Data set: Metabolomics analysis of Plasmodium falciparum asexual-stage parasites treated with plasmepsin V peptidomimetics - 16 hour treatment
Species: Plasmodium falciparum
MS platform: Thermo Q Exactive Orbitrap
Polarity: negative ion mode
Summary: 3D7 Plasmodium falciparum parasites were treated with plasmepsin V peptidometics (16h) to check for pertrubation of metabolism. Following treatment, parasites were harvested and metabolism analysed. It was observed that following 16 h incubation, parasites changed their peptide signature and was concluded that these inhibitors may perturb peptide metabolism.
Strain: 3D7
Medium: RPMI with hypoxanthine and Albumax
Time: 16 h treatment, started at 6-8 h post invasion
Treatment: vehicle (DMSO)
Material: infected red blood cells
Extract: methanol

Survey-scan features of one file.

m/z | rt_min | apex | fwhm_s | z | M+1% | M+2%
614.802 | 2.86 | 8.8e4 | 12 | - | - | -
227.202 | 2.86 | 7.9e4 | 7 | - | - | -
294.938 | 2.86 | 7.9e4 | 11 | - | - | -
547.827 | 2.86 | 6.0e4 | 10 | - | - | -
760.755 | 2.87 | 1.8e5 | 69 | - | - | -
188.910 | 2.87 | 9.5e4 | 5 | - | - | -
228.893 | 2.87 | 7.6e4 | 4 | - | - | -
633.797 | 2.87 | 7.2e4 | 18 | - | - | -
811.763 | 2.87 | 6.3e4 | 12 | - | - | -
154.087 | 2.89 | 6.4e4 | 9 | - | - | -
719.765 | 2.91 | 1.0e5 | 36 | - | - | -
1071.977 | 2.91 | 7.5e4 | 22 | - | - | -
931.194 | 2.91 | 6.5e4 | 25 | - | - | -
855.728 | 2.92 | 1.3e5 | 31 | - | - | -
580.814 | 2.92 | 8.1e4 | 16 | - | - | -
1120.630 | 2.92 | 6.3e4 | 14 | - | - | -
769.772 | 2.94 | 9.2e4 | 25 | - | - | -
1116.641 | 2.94 | 7.3e4 | 8 | - | - | -
295.405 | 2.95 | 1.8e5 | 41 | - | - | -
303.909 | 2.95 | 1.4e5 | 12 | - | - | -
716.789 | 2.95 | 1.1e5 | 13 | - | - | -
228.908 | 2.97 | 1.6e5 | 65 | - | - | -
122.958 | 2.97 | 1.2e5 | 9 | - | - | -
294.869 | 2.97 | 9.9e4 | 15 | - | - | -
100.978 | 2.97 | 9.7e4 | 5 | - | - | -
652.813 | 2.97 | 8.0e4 | 7 | - | - | -
508.837 | 2.97 | 7.9e4 | 12 | - | - | -
752.771 | 2.97 | 7.6e4 | 5 | - | - | -
212.075 | 2.97 | 6.9e4 | 20 | - | - | -
233.155 | 2.97 | 6.3e4 | 14 | - | - | -
864.733 | 2.99 | 9.8e4 | 13 | - | - | -
557.294 | 2.99 | 8.4e4 | 15 | - | - | -
842.764 | 2.99 | 6.0e4 | 12 | - | - | -
838.060 | 3.00 | 2.0e5 | 8 | - | - | -
826.731 | 3.00 | 1.2e5 | 28 | - | - | -
1049.985 | 3.00 | 1.1e5 | 11 | - | - | -
758.774 | 3.00 | 8.7e4 | 12 | - | - | -
774.750 | 3.00 | 6.5e4 | 7 | - | - | -
898.207 | 3.00 | 6.2e4 | 20 | - | - | -
188.967 | 3.02 | 1.3e5 | 10 | - | - | -
228.969 | 3.02 | 1.1e5 | 10 | - | - | -
233.103 | 3.02 | 9.1e4 | 65 | - | - | -
122.982 | 3.02 | 8.9e4 | 5 | - | - | -
100.996 | 3.02 | 8.3e4 | 5 | - | - | -
878.212 | 3.02 | 7.6e4 | 13 | - | - | -
122.958 | 3.03 | 1.0e5 | 17 | - | - | -
772.747 | 3.03 | 7.6e4 | 27 | - | - | -
630.834 | 3.03 | 5.9e4 | 10 | - | - | -
188.954 | 3.05 | 1.4e5 | 97 | - | - | -
738.113 | 3.05 | 8.3e4 | 15 | - | - | -
979.344 | 3.05 | 8.2e4 | 19 | - | - | -
932.693 | 3.05 | 6.1e4 | 11 | - | - | -
686.280 | 3.07 | 1.2e5 | 5 | - | - | -
739.762 | 3.07 | 1.2e5 | 7 | - | - | -
694.808 | 3.07 | 9.6e4 | 17 | - | - | -
754.418 | 3.08 | 9.1e4 | 6 | - | - | -
579.276 | 3.08 | 6.4e4 | 14 | - | - | -
171.066 | 3.08 | 6.2e4 | 14 | - | - | -
886.727 | 3.10 | 1.2e5 | 12 | - | - | -
557.842 | 3.10 | 1.0e5 | 6 | - | - | -
822.753 | 3.10 | 9.7e4 | 17 | - | - | -
717.446 | 3.10 | 8.9e4 | 5 | - | - | -
641.825 | 3.10 | 7.1e4 | 7 | - | - | -
792.744 | 3.10 | 6.5e4 | 7 | - | - | -
904.763 | 3.10 | 6.2e4 | 6 | - | - | -
206.917 | 3.11 | 6.5e4 | 11 | - | - | -
188.911 | 3.13 | 1.6e5 | 12 | - | - | -
228.894 | 3.13 | 1.4e5 | 11 | - | - | -
122.952 | 3.13 | 1.3e5 | 6 | - | - | -
705.799 | 3.13 | 1.2e5 | 6 | - | - | -
188.962 | 3.13 | 1.1e5 | 16 | - | - | -
504.860 | 3.13 | 7.7e4 | 9 | - | - | -
122.985 | 3.13 | 7.6e4 | 5 | - | - | -
122.980 | 3.13 | 7.5e4 | 6 | - | - | -
294.848 | 3.13 | 7.4e4 | 5 | - | - | -
485.854 | 3.15 | 9.9e4 | 11 | - | - | -
154.087 | 3.15 | 7.6e4 | 16 | - | - | -
686.782 | 3.15 | 7.2e4 | 15 | - | - | -
164.964 | 3.15 | 6.2e4 | 9 | - | - | -
803.072 | 3.15 | 5.8e4 | 7 | - | - | -
730.785 | 3.16 | 1.1e5 | 6 | - | - | -
811.763 | 3.16 | 7.0e4 | 14 | - | - | -
143.035 | 3.16 | 5.9e4 | 15 | - | - | -
873.381 | 3.18 | 1.3e5 | 11 | - | - | -
171.139 | 3.18 | 8.9e4 | 11 | - | - | -
772.246 | 3.19 | 1.0e5 | 7 | - | - | -
864.732 | 3.19 | 9.9e4 | 24 | - | - | -
1177.935 | 3.19 | 7.0e4 | 8 | - | - | -
966.014 | 3.21 | 9.4e4 | 6 | - | - | -
91.639 | 3.21 | 8.7e4 | 47 | - | - | -
1089.639 | 3.21 | 7.7e4 | 22 | - | - | -
1085.313 | 3.21 | 6.4e4 | 5 | - | - | -
862.774 | 3.21 | 6.0e4 | 16 | - | - | -
732.095 | 3.22 | 1.7e5 | 22 | - | - | -
228.913 | 3.22 | 1.1e5 | 27 | - | - | -
813.736 | 3.22 | 1.1e5 | 16 | - | - | -
833.744 | 3.22 | 1.1e5 | 11 | - | - | -
747.791 | 3.22 | 1.0e5 | 13 | - | - | -
273.925 | 3.22 | 8.9e4 | 42 | - | - | -
792.244 | 3.22 | 8.4e4 | 6 | - | - | -
